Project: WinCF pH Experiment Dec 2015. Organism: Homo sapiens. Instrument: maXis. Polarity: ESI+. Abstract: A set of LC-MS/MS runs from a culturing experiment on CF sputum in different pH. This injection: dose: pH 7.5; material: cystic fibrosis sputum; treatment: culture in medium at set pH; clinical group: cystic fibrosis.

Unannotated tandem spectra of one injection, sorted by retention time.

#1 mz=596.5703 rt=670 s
Ion m/z	596.5635	594.6212	594.4668	593.4983	558.5612	517.4635	399.3969	378.3167	338.3497	327.3379	327.2206	325.2063	317.1655	313.2726	312.2950	311.2908	293.3405	283.3022	283.2740	270.3084	264.2680	254.2771	192.0352	139.1513	124.0874	122.0841	119.0900	109.1042
rel_int	134	185	136	143	138	157	127	150	131	245	164	155	157	136	300	999	127	138	210	141	242	127	129	164	164	226	127	205

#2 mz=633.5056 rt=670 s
Ion m/z	633.5051	631.4941	630.5892	575.4568	574.4896	573.4727	572.4815	571.4681	567.1843	563.5400	562.5152	536.5706	528.9173	516.5776	495.5691	373.2646	350.3009	347.3307	338.3022	317.2009	308.3276	297.1765	283.3089	279.1618	270.1875	225.0991	221.1168	109.1021
rel_int	999	263	170	112	124	260	212	183	101	110	146	159	108	108	97	126	104	104	106	108	97	95	101	112	95	99	121	99

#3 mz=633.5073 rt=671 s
Ion m/z	633.5047	631.6465	631.5446	631.4935	631.4336	630.5392	630.5018	628.5654	573.4841	572.4774	571.4796	562.5049	536.5787	511.4560	499.4462	388.4016	385.2230	337.2776	315.1898	283.2623	282.2762	264.2701	259.2016	254.2868	167.1035	130.0952	124.0875	110.1074
rel_int	999	126	201	598	163	143	151	155	254	211	165	225	112	184	139	120	149	128	147	147	106	163	108	159	106	139	192	139

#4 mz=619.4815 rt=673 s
Ion m/z	617.8369	617.7233	617.5820	617.4726	616.5802	616.5161	562.5057	561.5070	560.5002	559.4753	558.5031	558.4593	557.4547	520.5259	499.4450	497.4621	495.5683	494.5626	476.4544	429.4407	356.3047	353.3482	337.3253	325.3223	309.2911	264.2634	125.0905	123.1240
rel_int	70	62	163	999	200	61	86	214	674	186	87	234	468	69	122	58	102	128	60	58	64	96	86	62	60	97	66	62

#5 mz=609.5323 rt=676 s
Ion m/z	609.5329	607.5184	606.4806	498.9380	496.4102	482.5216	431.4113	416.0331	359.3627	356.0709	352.0630	344.3252	338.3387	284.8770	283.2658	278.2193	265.0623	258.2805	225.0365	217.1476	193.1967	182.0610	177.0850	166.1001	153.1286	137.1280	130.0611	97.1036
rel_int	999	334	176	149	199	188	202	152	182	185	152	158	158	161	214	149	141	185	173	170	176	170	164	255	217	167	234	179

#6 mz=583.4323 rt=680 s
Ion m/z	583.4349	581.3621	555.4602	545.5453	525.4252	500.3760	499.3655	498.4049	498.3670	493.5483	483.3497	479.4040	467.7584	316.3126	312.2949	311.2851	306.2767	298.3058	298.2636	284.2899	281.2780	264.2649	233.2207	207.1330	187.0702	165.1636	137.1279	104.0540
rel_int	999	141	127	114	152	130	189	143	337	139	230	114	182	116	146	325	182	346	123	114	139	130	159	164	260	175	109	152

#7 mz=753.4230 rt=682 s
Ion m/z	711.5007	688.8668	687.4539	686.4377	685.4370	664.4559	663.4525	608.4011	607.7686	607.5137	607.3906	605.9615	560.5154	552.3264	494.5792	390.2976	363.2936	362.2747	361.2685	355.1888	286.3053	284.8976	283.8216	214.9828	184.0743	165.0874	146.9806	141.1613
rel_int	64	89	175	405	999	91	490	76	62	91	196	102	95	101	71	66	69	59	71	73	86	65	79	65	69	59	73	66

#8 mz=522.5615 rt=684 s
Ion m/z	522.5645	520.5775	445.3134	439.2098	437.4908	432.4452	335.2568	330.1514	284.2646	283.2784	282.2820	281.2455	270.3112	270.2796	264.2674	256.2723	252.9828	252.2667	244.1481	239.2004	226.2583	221.1533	205.0703	193.0010	192.2285	112.8950	107.0873	97.0627
rel_int	999	140	110	102	130	108	100	110	98	122	201	167	132	106	399	118	110	124	112	104	108	128	118	110	122	100	116	140

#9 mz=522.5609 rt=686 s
Ion m/z	522.5621	520.5827	520.4341	483.2955	479.5183	477.3702	458.0124	420.3112	416.0225	379.0639	341.2231	285.3004	282.2840	272.2832	265.2720	264.2664	257.1002	252.2641	226.2556	221.2152	205.1926	156.0527	153.0771	151.1452	148.9367	124.0875	121.9884	118.0836
rel_int	999	322	74	75	64	69	105	83	79	80	83	84	118	73	67	295	74	99	62	62	79	84	84	67	65	74	65	64

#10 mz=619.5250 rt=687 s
Ion m/z	619.5240	617.5776	617.5047	617.4735	601.5932	561.4944	560.5046	559.4991	558.5002	558.4618	557.4904	557.4530	540.0011	505.2407	490.4266	405.3261	383.2819	336.3229	326.3256	325.3137	309.2811	308.2914	282.2730	264.2663	258.0983	208.8820	174.1240	97.0761
rel_int	999	75	461	592	70	147	252	369	95	90	258	323	112	81	84	72	71	78	94	137	84	128	97	164	80	67	98	71

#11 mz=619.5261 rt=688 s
Ion m/z	619.5256	617.5754	617.5007	616.5715	616.4977	562.5136	560.5070	560.4625	559.5128	559.4787	558.4890	557.4886	557.4583	555.2090	536.4971	530.3448	497.4341	407.7515	377.3084	363.1905	354.3608	309.2780	309.1766	293.2385	255.1148	209.1092	144.1121	124.0874
rel_int	999	70	351	104	51	40	255	74	366	89	89	161	75	43	46	43	52	50	49	40	47	45	48	40	50	47	43	43

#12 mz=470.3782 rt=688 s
Ion m/z	470.3766	468.5560	468.4816	456.4052	450.4620	436.4594	368.3878	354.1982	343.2270	337.2428	304.1359	299.3155	272.2961	255.2799	254.2789	244.2583	244.1041	243.1143	233.1390	226.2430	221.1145	195.1024	193.0807	181.0405	165.1408	148.9826	140.9038	104.9768
rel_int	999	88	80	90	92	90	95	72	63	72	63	65	66	75	89	88	66	82	66	70	62	79	93	67	70	75	85	96

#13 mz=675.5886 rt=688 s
Ion m/z	675.5861	673.6290	673.5394	673.4725	672.6260	620.0963	617.4970	615.5646	607.3828	560.4863	551.3560	543.3566	520.4254	385.3009	323.1591	311.2599	310.3136	286.3015	277.1759	255.2037	250.2579	227.2068	170.1079	138.9357	132.0981	127.1195	121.0985	107.0501
rel_int	999	303	689	141	366	133	211	143	172	143	126	129	126	133	148	141	155	184	138	162	184	145	133	145	124	160	133	141

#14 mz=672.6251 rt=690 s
Ion m/z	672.6261	670.5739	670.4298	669.6136	629.4422	615.5638	614.5393	613.5588	613.5219	611.4740	601.4272	561.2894	555.5412	524.4872	475.0876	414.2679	401.4056	388.2563	367.0381	331.1591	311.2561	286.3215	265.2758	210.0847	208.8964	124.1272	124.0873	95.0868
rel_int	999	185	179	195	204	424	198	172	166	207	230	172	185	188	169	195	175	185	175	172	306	169	195	191	185	191	230	182

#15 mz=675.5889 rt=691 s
Ion m/z	675.5847	673.9307	673.6254	673.5408	672.6271	616.4771	615.5507	613.5625	613.5215	613.1450	560.5118	551.3420	535.4838	524.5823	478.5598	471.3077	397.1589	390.0717	355.3376	307.1730	264.2761	243.0613	225.1824	217.1474	216.9131	173.1494	145.0609	139.0925
rel_int	999	109	264	472	195	184	193	137	117	106	128	100	108	97	115	102	100	97	102	102	102	102	120	106	98	109	144	151

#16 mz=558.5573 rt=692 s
Ion m/z	558.5581	556.5735	556.5257	555.5676	538.9400	538.5109	531.5493	501.5034	499.4576	495.5714	485.4210	481.3868	477.4955	400.2793	355.0757	308.2873	306.2873	305.2913	286.6883	282.2781	257.0647	221.1350	221.0109	217.1242	208.0440	199.1717	181.0832	175.0171
rel_int	999	197	92	94	109	100	101	92	112	101	107	105	121	92	105	119	168	156	101	168	118	96	103	90	107	114	94	138

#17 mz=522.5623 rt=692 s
Ion m/z	522.5619	520.5788	519.4286	519.3195	491.5269	456.4092	448.4220	442.9829	428.4229	364.1722	323.2590	319.2470	299.3015	284.9575	284.2946	282.3202	270.3076	264.2815	264.2589	256.2578	240.2340	219.0971	201.0869	154.1166	135.1195	125.1281	123.0819	98.1051
rel_int	999	532	76	44	97	42	45	47	45	42	54	40	44	46	76	50	74	65	73	43	49	40	44	50	44	51	64	45

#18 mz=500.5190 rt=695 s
Ion m/z	500.5168	498.5727	498.4952	498.2733	497.5771	497.4306	458.4255	453.2772	431.3379	421.4371	403.4147	351.1803	344.3186	329.1660	322.2883	320.2182	315.1880	314.2733	286.3088	273.2979	254.2872	235.1745	216.1883	135.0043	134.0958	132.1029	127.1533	124.0876
rel_int	999	210	132	124	399	107	92	136	126	109	120	90	115	90	107	94	180	90	180	107	97	134	139	101	92	130	160	90

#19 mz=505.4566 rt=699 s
Ion m/z	505.4608	503.4985	503.2768	502.5126	502.4254	480.4800	475.3087	463.3152	456.2436	393.1760	331.2532	301.2084	298.3119	284.2935	268.2988	267.2969	256.3067	256.2646	250.2578	242.2750	241.2704	216.9240	186.1147	155.1424	149.0238	138.0537	132.1003	124.0902
rel_int	999	549	414	612	432	612	450	459	576	450	459	459	441	468	441	423	486	810	657	954	414	576	450	540	639	495	567	567

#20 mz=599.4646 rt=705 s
Ion m/z	599.4647	597.5253	597.1220	596.5893	596.5034	559.5621	558.5605	341.2709	313.2883	312.2959	311.2922	270.2827	268.2993	256.9568	229.1048	203.1843	183.0847	182.1954	181.0809	173.0598	150.0962	137.1306	137.0793	133.0275	123.0358	117.0705	95.0889	94.0027
rel_int	999	71	70	61	68	103	114	74	61	146	149	59	57	60	56	150	63	57	65	121	69	59	66	76	61	55	57	67

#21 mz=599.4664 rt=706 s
Ion m/z	599.4637	597.5452	580.6006	559.5565	558.5625	553.4849	473.4350	460.2448	436.8216	417.3295	357.2488	313.2627	312.2843	311.2933	281.1555	281.0988	277.2525	277.1698	268.3060	252.9860	251.2310	237.1296	177.1145	124.0848	122.0978	111.1215	109.1015	95.0928
rel_int	999	49	38	51	87	39	39	44	45	41	42	41	44	139	45	40	44	36	50	39	45	36	43	46	39	51	39	41

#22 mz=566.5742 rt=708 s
Ion m/z	566.5667	564.6455	564.5074	563.5205	548.5714	546.5278	521.5841	520.5775	508.5824	312.2903	311.2902	296.3215	288.3167	284.2703	283.3178	282.3132	282.2719	281.1151	272.3028	264.2671	254.2818	223.0580	173.1263	173.0583	160.0537	149.0191	130.1587	121.0986
rel_int	999	134	320	145	172	124	256	561	147	112	178	106	128	110	215	548	188	132	130	410	174	132	124	232	124	106	112	116

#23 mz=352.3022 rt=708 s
Ion m/z	352.3016	350.2678	350.1861	335.2527	310.3488	295.1310	255.1117	237.1079	230.1107	225.0069	223.0906	203.1048	189.1198	184.0714	178.1051	172.1155	160.0738	125.0860	124.0897	110.0865	95.0869
rel_int	999	131	94	64	79	75	115	48	106	79	79	65	31	210	89	135	89	139	96	137	115

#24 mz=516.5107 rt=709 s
Ion m/z	516.5101	514.5410	514.4651	499.4799	471.3297	468.1458	429.2092	416.3666	415.2923	413.3218	405.7226	335.1431	325.9847	311.1860	282.2792	280.2671	264.2716	254.2581	208.8964	195.0024	184.9801	163.0831	148.9801	137.1373	133.1052	123.0752	121.0635	95.0868
rel_int	999	383	205	174	180	174	180	196	165	193	171	165	143	193	184	196	187	156	165	237	162	187	159	149	162	196	149	159

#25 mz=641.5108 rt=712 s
Ion m/z	641.5104	639.5734	585.6246	585.4836	575.5192	459.4662	436.4380	359.3513	298.3219	283.2603	281.1245	267.2868	265.2739	264.2660	252.2684	247.2320	222.0522	219.0998	193.1937	167.1803	164.1203	150.0884	148.0908	137.1332	125.1391	109.0999	109.0771	95.0809
rel_int	999	133	111	215	118	109	108	122	138	129	120	120	222	326	178	115	104	117	117	104	122	138	104	149	136	145	104	111

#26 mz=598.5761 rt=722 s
Ion m/z	598.5759	596.6183	596.5904	596.3542	581.5486	495.5119	484.3621	430.4130	332.3094	319.2225	316.1929	313.3010	312.3011	311.2934	304.1291	298.3053	295.1071	257.1606	213.1241	149.1429	148.9851	135.1196	133.0869	122.1091	122.0850	104.0725	99.1060	95.0881
rel_int	122	252	97	112	74	75	92	89	99	83	72	78	169	999	76	71	93	76	86	90	82	87	76	80	74	87	110	69

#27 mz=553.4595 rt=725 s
Ion m/z	553.4612	551.6406	551.5573	550.6262	550.5591	548.7034	534.5685	533.5682	511.4175	493.5531	492.5427	414.2724	351.1760	337.3634	284.1462	283.2769	282.3152	270.3145	270.2802	269.2964	265.2696	256.2639	254.2823	207.1390	124.1118	121.0701	107.0481	95.0907
rel_int	999	370	121	302	206	123	181	117	123	275	234	130	123	115	175	136	226	214	140	117	278	195	154	115	138	154	119	113

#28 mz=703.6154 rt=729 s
Ion m/z	703.6138	701.5840	700.6337	661.4644	643.6036	643.5236	641.5722	598.5886	579.9908	482.3554	406.2913	376.2525	341.3032	340.2867	339.2850	326.3938	320.2991	196.1087	194.1510	185.0748	184.0722	177.1193	155.1820	149.1320	143.1043	135.1148	123.1149	107.9651
rel_int	503	454	166	110	170	100	153	95	112	95	87	91	104	91	94	87	102	95	112	163	999	97	143	104	92	130	94	87

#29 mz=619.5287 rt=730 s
Ion m/z	619.5261	617.5654	617.5143	617.4686	616.5449	561.5012	559.5115	559.3790	558.4664	362.3094	335.3215	333.2397	307.2256	293.1363	292.2265	285.2832	282.2848	276.7589	265.2707	264.2906	264.2658	253.1024	218.9176	210.9587	209.1178	197.0788	193.0893	165.0948
rel_int	999	119	369	157	135	138	274	98	110	176	107	117	97	100	104	100	100	102	148	145	150	116	107	98	109	97	97	128

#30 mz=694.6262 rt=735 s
Ion m/z	694.6235	692.4576	691.6607	691.5422	691.3513	631.5537	511.5789	497.5508	455.4541	369.3497	341.2996	333.1300	327.2277	311.2923	299.3359	293.2417	286.9038	268.1914	255.1972	210.2317	188.1215	174.0873	173.1104	167.0468	137.0977	130.1004	102.1287	96.9215
rel_int	999	147	174	188	110	103	114	147	101	128	120	110	116	196	116	105	99	101	105	118	122	114	116	112	110	147	103	143

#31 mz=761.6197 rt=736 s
Ion m/z	761.6241	759.6751	759.5840	758.6609	757.6354	757.5634	701.6082	700.6215	699.6509	690.6537	646.5539	642.2695	541.5782	522.5902	506.5240	496.3746	478.3297	476.3535	353.3172	351.1794	314.2725	193.1192	186.0755	185.0773	184.0730	170.1259	162.9906	125.1191
rel_int	452	134	212	77	89	51	45	47	65	53	67	52	46	50	48	79	46	53	50	53	52	55	71	127	999	46	46	69

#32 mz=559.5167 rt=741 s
Ion m/z	559.5168	557.5847	556.7045	556.5782	544.4556	543.5283	539.4991	528.5383	522.5647	501.5217	426.4013	413.2050	379.2069	325.3199	308.2935	307.3085	301.2792	299.3041	294.1960	286.3084	282.2786	281.2984	207.1677	205.0786	196.9952	165.1153	117.0898	107.0872
rel_int	999	203	61	161	65	71	58	58	59	81	66	58	77	93	331	98	59	91	58	65	152	58	59	74	61	63	67	67

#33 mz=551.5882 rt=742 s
Ion m/z	536.5586	535.5701	534.5507	531.5727	494.5699	493.5563	492.5501	489.4505	452.5066	400.1246	375.3625	302.3014	296.3326	287.3128	283.3211	283.2857	282.3112	282.2729	271.3209	270.3106	270.2842	268.2947	266.2776	264.3122	264.2639	254.2815	252.2689	215.1954
rel_int	122	109	167	104	93	451	999	94	111	91	119	106	91	117	106	109	245	149	101	149	104	150	167	91	146	194	144	96

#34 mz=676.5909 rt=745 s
Ion m/z	676.5841	674.6636	674.5739	674.5328	673.6239	673.5523	658.5694	632.5687	619.5190	616.5374	615.5630	613.5248	590.5235	570.6080	493.2929	492.5515	445.3546	420.2415	379.1371	346.3202	311.2704	286.3083	252.2715	184.0702	183.0656	155.1054	151.1402	149.9913
rel_int	725	999	537	622	514	463	325	388	411	502	468	525	468	308	303	308	303	331	331	325	308	514	325	360	320	297	377	325

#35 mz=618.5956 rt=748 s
Ion m/z	618.5943	616.5583	615.5867	615.5379	559.5068	557.4850	517.1467	499.4885	443.2254	390.2918	355.4278	344.4135	341.3036	335.3322	331.2132	313.2759	283.2686	282.2824	265.2718	264.2650	254.2865	194.1926	165.0921	149.0140	134.9993	133.0822	132.1071	111.1191
rel_int	999	182	124	157	258	182	122	151	149	142	111	111	111	109	109	132	120	122	116	208	165	128	126	132	118	111	136	118

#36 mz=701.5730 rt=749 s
Ion m/z	699.6531	699.6199	698.6428	697.6564	680.6202	663.4598	644.5759	643.6218	643.5690	641.5370	607.6152	564.5264	559.5467	509.4856	500.3419	453.2336	391.1169	346.2051	326.2717	311.2595	298.1161	254.1470	221.2177	195.2105	184.0735	177.1219	161.1291	123.0796
rel_int	316	534	267	253	258	285	380	307	298	307	253	262	258	249	262	244	253	267	253	267	258	289	253	240	999	307	258	262

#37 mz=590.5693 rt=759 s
Ion m/z	590.5758	588.5333	587.5425	587.4822	548.6224	339.1109	327.3341	326.3227	325.3678	325.3207	324.3075	323.2964	310.3016	310.0721	309.2961	308.3732	308.3469	308.2925	307.3086	306.2752	297.2932	286.3164	282.3195	262.2520	219.1001	195.1219	190.9267	98.0599
rel_int	127	153	87	70	40	37	60	154	59	349	83	64	65	44	218	74	42	999	404	60	39	46	41	50	40	72	41	52

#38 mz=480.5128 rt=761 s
Ion m/z	480.5129	478.7825	478.4804	478.1520	477.4968	445.4594	445.4091	421.2487	415.3615	366.3684	355.1959	341.1677	323.1878	295.1412	287.1667	287.1359	279.1487	256.2655	249.0894	239.1508	238.1098	223.0638	216.9231	208.8908	158.9715	148.9341	144.0764	124.0869
rel_int	999	116	146	143	132	149	140	192	138	140	159	135	140	140	132	181	149	130	132	149	122	167	321	122	162	116	151	111

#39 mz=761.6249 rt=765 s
Ion m/z	761.6228	759.6377	759.5763	758.6429	748.6121	702.6252	701.6025	660.5349	602.5109	588.5445	552.5236	539.0234	521.4554	497.9486	496.5744	419.7160	369.2583	343.2049	328.9311	302.9203	249.0173	185.0756	184.0718	166.0771	164.0085	139.0740	127.1464	124.0830
rel_int	417	184	268	50	55	61	54	60	52	55	58	50	55	61	57	58	52	56	60	66	68	100	999	56	63	50	63	51

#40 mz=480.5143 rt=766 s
Ion m/z	480.5128	478.3644	478.2345	477.4784	477.2048	441.2878	436.0443	413.3059	405.1945	391.2511	362.2629	357.2068	337.1808	335.1797	309.2046	278.9095	277.0138	272.2108	256.2496	255.2926	239.1385	216.9223	193.0117	181.0432	141.9914	130.1609	130.1042	109.1022
rel_int	999	127	119	157	129	110	104	116	108	116	123	125	133	116	106	119	140	116	110	106	146	313	112	123	186	148	104	110

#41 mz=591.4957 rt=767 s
Ion m/z	591.4937	589.5217	588.5360	548.3029	543.5142	531.3983	403.3199	326.3198	325.3195	325.1419	323.3003	322.8162	320.2212	313.3220	313.2692	310.3092	309.3339	309.2987	308.2940	307.6719	307.3094	306.2889	305.3018	274.9299	247.2043	206.1874	179.1784	135.1196
rel_int	879	308	412	159	147	130	224	267	677	164	306	144	144	154	130	267	176	270	999	166	597	489	137	135	128	169	154	147

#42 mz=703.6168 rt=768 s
Ion m/z	703.6221	701.5740	700.6834	700.5033	643.5569	642.6064	642.5580	641.6335	641.5383	633.4979	591.5006	590.6543	563.5596	551.5618	531.1696	520.3305	510.3618	464.3818	423.2792	399.3418	317.2544	234.0720	220.9580	184.0737	148.9803	127.1509	123.0467	118.0900
rel_int	770	467	138	121	159	140	134	148	216	108	112	117	115	125	142	108	127	115	108	110	108	112	146	999	125	127	117	161

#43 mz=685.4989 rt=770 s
Ion m/z	683.6075	627.5501	627.5181	627.3401	618.5159	617.5131	614.6584	547.4613	483.3477	445.3547	432.2875	430.3636	398.1825	376.2475	359.0316	358.2428	341.0247	338.3135	327.2317	307.3165	300.1933	218.9214	195.1386	183.2325	182.0772	179.0774	137.1328	109.1043
rel_int	115	84	88	65	299	999	65	88	66	59	63	63	67	72	63	96	87	63	60	78	75	67	86	67	72	65	60	78

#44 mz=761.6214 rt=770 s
Ion m/z	761.6177	759.6682	759.5704	758.6274	756.9354	746.4981	711.1025	702.6303	643.5313	640.6543	622.0436	562.4698	522.6155	485.0887	421.9918	419.2520	417.2639	403.0846	366.4371	253.2735	228.1428	185.0728	184.0718	164.0061	123.1173	110.0699	98.9854	97.0978
rel_int	329	147	223	79	53	54	51	61	189	52	68	72	86	57	58	52	68	51	65	65	58	102	999	55	65	54	52	68

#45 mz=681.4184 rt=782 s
Ion m/z	681.4217	663.4485	533.2871	412.3882	381.1342	347.0858	341.1597	327.0718	325.0701	306.1390	297.2412	292.2963	289.2619	282.3290	266.8417	265.2685	264.2713	256.2046	240.2676	229.9504	226.9488	175.0694	174.0950	167.1776	164.0337	164.0082	139.1511	109.0999
rel_int	999	173	128	134	208	122	111	109	140	116	122	206	134	118	111	107	109	112	105	112	130	109	105	111	118	103	202	111

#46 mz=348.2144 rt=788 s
Ion m/z	322.1525	307.1145	298.2025	291.1253	290.1526	289.1613	288.0873	264.0862	248.1483	246.1336	232.1415	231.1395	230.1391	225.1054	216.0859	206.1704	206.1395	200.0799	191.0933	190.0992	189.1123	166.1029	165.1119	150.1034	149.0900	148.0877	121.1030	96.9295
rel_int	58	64	89	60	63	73	75	71	130	63	161	69	999	64	67	65	228	71	67	61	208	69	85	64	112	533	70	84

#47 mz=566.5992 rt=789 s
Ion m/z	566.6069	564.6086	564.4240	563.4138	552.5526	549.3143	520.5827	508.5393	496.2386	450.4079	447.1568	425.4090	270.1880	258.8186	254.2840	244.1169	226.9483	206.8917	203.0824	189.0911	164.9240	140.9043	136.0039	113.1317	111.1173	109.0961	104.1111	96.9217
rel_int	382	940	478	397	404	389	397	999	397	485	382	389	448	441	507	470	713	624	455	389	375	375	419	397	529	411	485	375

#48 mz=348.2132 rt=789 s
Ion m/z	346.1691	328.1461	292.1507	290.1731	278.1502	278.1104	248.1492	232.1509	231.1389	230.1387	215.1753	211.2046	207.1451	207.1211	206.1377	190.0977	189.1132	172.0851	168.1100	166.0594	165.1125	162.9971	161.0664	149.0678	148.0868	125.0750	107.0626	90.9747
rel_int	60	72	65	58	71	61	216	80	157	999	69	68	69	65	279	65	64	68	57	60	89	62	75	56	261	87	75	67

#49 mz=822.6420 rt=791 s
Ion m/z	820.7224	762.5940	757.5654	756.5670	756.5463	745.7599	574.9379	538.5901	523.5976	523.2732	522.5914	410.8889	383.2515	313.1674	298.1921	270.1389	264.2703	232.1326	230.1078	220.2464	199.0963	196.1063	186.0758	184.0724	180.0844	155.0510	139.0975	133.0858
rel_int	109	114	116	166	141	128	158	109	105	114	109	111	151	122	111	151	107	139	122	118	126	114	111	999	112	133	118	118

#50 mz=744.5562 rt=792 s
Ion m/z	741.5475	606.5438	605.5468	604.5367	603.6429	603.5343	597.9177	522.3405	490.6866	402.8567	391.1839	374.7292	366.1323	341.3044	337.2709	267.2611	218.9234	205.1096	187.1059	186.0754	185.0750	184.0720	177.0770	165.0641	146.0923	133.0831	131.0536	125.0015
rel_int	41	54	183	185	41	333	41	39	39	39	39	47	43	46	88	68	43	45	56	42	99	999	40	41	43	41	47	39

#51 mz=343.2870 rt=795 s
Ion m/z	341.2024	300.1823	296.2961	284.1524	283.2149	283.1603	282.1659	282.1287	264.3117	264.2652	243.2039	241.2326	240.2318	240.1968	233.1508	232.1169	230.1012	214.8714	204.9558	193.0335	184.0706	181.1044	174.9555	169.1213	155.1472	140.0719	112.1398	106.0384
rel_int	104	104	95	149	95	112	121	101	108	164	99	403	999	102	95	110	112	106	95	97	224	101	112	121	97	119	119	119

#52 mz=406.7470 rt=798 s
Ion m/z	394.2802	389.2046	386.7798	385.2739	377.2642	367.1559	355.1895	338.1817	337.1814	336.1700	335.1649	334.1655	331.2174	330.0392	329.1805	327.1518	313.2465	313.2047	309.1458	300.7303	295.1913	277.1623	264.2657	255.0668	202.9345	184.0714	145.0202	124.0850
rel_int	123	174	128	157	180	128	478	131	320	245	999	146	306	170	180	155	124	303	204	145	218	123	254	129	117	329	117	169

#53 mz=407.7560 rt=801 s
Ion m/z	379.2799	355.1968	353.1805	343.1875	339.2233	338.1870	337.2039	337.1799	335.1655	333.1530	331.2138	323.2396	321.6632	319.1945	313.2048	312.1651	310.1628	303.2280	296.1982	295.1921	281.2123	264.2633	251.1390	240.0217	181.0277	177.1140	164.0186	154.9468
rel_int	130	171	147	147	207	151	192	185	505	178	543	149	130	274	999	140	127	137	137	317	212	212	142	144	221	139	125	127

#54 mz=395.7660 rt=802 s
Ion m/z	363.1903	356.9437	355.2119	348.7473	344.8676	337.2025	330.8553	330.2012	319.2755	319.1931	313.2029	297.0463	295.1901	295.1546	278.8396	277.8546	276.0483	266.1735	265.2694	264.2671	261.2184	237.9563	224.0594	210.9644	210.0876	176.0020	135.0871	103.0629
rel_int	139	175	198	163	151	999	139	141	186	569	361	136	203	148	196	141	151	139	158	143	141	160	160	134	143	141	177	146
